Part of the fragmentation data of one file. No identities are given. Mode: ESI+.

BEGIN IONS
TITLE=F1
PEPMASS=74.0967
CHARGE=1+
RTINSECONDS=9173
44.050 326
45.057 30
46.066 999
74.097 193
END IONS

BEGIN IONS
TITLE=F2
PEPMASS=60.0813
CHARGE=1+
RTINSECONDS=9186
43.018 34
43.029 28
44.050 999
45.058 141
60.081 80
END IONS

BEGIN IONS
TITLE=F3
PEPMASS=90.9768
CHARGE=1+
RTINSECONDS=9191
44.050 103
65.039 999
72.935 139
END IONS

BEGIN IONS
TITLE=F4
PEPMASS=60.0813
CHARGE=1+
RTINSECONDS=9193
42.034 60
44.050 999
45.058 254
60.082 164
END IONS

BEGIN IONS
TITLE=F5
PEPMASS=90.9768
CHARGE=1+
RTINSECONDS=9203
62.929 332
65.039 999
72.938 40
73.081 37
END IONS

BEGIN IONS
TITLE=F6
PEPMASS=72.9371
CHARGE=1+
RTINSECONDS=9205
42.035 246
43.055 137
44.013 47
44.050 341
44.998 29
46.064 83
55.935 949
56.049 197
57.058 103
72.938 999
END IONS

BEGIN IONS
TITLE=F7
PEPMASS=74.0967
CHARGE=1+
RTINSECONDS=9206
44.050 252
45.058 37
46.066 999
74.097 199
END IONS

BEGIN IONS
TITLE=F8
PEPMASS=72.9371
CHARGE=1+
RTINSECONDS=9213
44.050 999
44.073 30
44.137 27
45.052 81
46.066 59
55.934 738
72.937 443
END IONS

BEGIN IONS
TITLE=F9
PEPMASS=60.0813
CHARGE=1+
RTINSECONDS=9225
43.018 67
43.029 104
44.050 999
45.058 448
60.081 81
END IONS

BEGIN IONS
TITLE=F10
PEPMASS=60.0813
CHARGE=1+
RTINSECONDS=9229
43.018 31
44.050 999
45.058 284
60.082 252
END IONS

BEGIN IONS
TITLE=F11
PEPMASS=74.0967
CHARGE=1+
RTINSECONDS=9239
44.050 455
45.058 77
46.066 999
74.096 154
END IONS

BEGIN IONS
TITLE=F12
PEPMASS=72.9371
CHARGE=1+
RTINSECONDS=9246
41.038 42
42.035 88
44.050 999
55.935 462
56.111 25
72.938 799
END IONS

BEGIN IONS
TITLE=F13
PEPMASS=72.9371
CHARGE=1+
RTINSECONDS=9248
41.038 45
42.034 387
43.019 75
44.050 999
44.996 75
45.033 21
45.053 58
46.064 72
46.152 38
55.934 832
72.937 549
END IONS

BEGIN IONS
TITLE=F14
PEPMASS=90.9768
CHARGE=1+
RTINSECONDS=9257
41.039 838
46.065 206
65.039 999
END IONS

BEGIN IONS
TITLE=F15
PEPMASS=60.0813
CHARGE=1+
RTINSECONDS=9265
42.034 39
44.021 26
44.050 999
45.058 149
60.081 239
END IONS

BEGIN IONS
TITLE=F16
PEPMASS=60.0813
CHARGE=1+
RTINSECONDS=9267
43.029 76
44.050 999
44.183 21
45.058 370
60.081 154
END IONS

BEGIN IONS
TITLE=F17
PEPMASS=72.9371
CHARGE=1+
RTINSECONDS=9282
42.034 290
43.019 90
44.050 377
44.996 33
55.057 40
55.935 734
57.058 78
72.937 999
END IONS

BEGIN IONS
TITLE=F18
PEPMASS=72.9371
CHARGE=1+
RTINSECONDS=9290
42.033 153
44.050 334
44.999 83
46.066 80
55.935 999
56.019 24
58.065 64
72.937 924
END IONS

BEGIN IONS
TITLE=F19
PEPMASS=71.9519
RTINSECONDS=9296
42.034 65
44.050 841
55.055 28
55.935 55
55.957 95
56.051 68
57.058 83
70.066 39
71.952 999
END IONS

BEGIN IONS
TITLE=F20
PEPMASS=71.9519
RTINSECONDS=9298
40.138 13
42.034 169
44.050 628
55.934 73
55.957 131
71.952 999
END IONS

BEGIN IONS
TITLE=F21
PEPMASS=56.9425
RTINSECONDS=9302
42.011 54
56.942 999
END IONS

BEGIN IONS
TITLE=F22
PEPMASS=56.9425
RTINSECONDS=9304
54.938 24
56.942 999
END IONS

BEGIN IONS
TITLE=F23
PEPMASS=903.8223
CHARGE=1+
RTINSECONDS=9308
265.251 73
578.516 20
603.530 501
604.536 999
605.539 80
886.795 37
903.816 291
END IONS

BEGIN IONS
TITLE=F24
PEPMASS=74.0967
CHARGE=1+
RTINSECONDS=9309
41.959 53
44.050 208
45.057 81
46.066 999
56.935 70
57.934 25
74.097 117
END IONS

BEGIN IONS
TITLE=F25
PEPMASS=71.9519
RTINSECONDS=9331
40.090 13
41.038 30
42.034 111
44.050 166
55.935 549
55.957 94
56.050 78
57.054 25
70.064 15
71.952 999
END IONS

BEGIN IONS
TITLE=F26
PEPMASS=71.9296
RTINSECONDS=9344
42.034 79
44.050 269
53.941 53
55.052 24
55.935 894
55.956 112
56.049 108
71.930 999
END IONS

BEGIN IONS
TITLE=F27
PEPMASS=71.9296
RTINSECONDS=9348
42.035 145
43.771 18
43.953 28
44.050 218
53.939 21
55.935 679
55.957 109
57.058 120
70.065 27
71.930 999
END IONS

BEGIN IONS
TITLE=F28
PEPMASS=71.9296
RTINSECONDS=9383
42.035 187
44.013 16
44.050 246
55.054 48
55.935 715
55.957 52
56.050 62
57.058 142
70.064 65
71.930 999
END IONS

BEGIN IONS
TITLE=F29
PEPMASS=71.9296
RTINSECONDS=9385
42.035 183
44.050 162
53.938 32
55.935 667
55.955 31
56.050 18
57.057 98
71.930 999
END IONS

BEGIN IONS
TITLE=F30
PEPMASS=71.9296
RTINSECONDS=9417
42.034 216
44.050 617
55.054 54
55.935 999
56.049 145
57.058 176
71.930 872
END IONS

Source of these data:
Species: Homo sapiens
Instrument: 6545 Q-TOF LC/MS
Study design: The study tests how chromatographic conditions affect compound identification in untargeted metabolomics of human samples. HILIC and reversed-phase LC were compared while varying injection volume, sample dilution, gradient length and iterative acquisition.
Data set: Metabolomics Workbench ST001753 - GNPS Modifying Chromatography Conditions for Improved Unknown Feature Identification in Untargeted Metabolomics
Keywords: GNPS
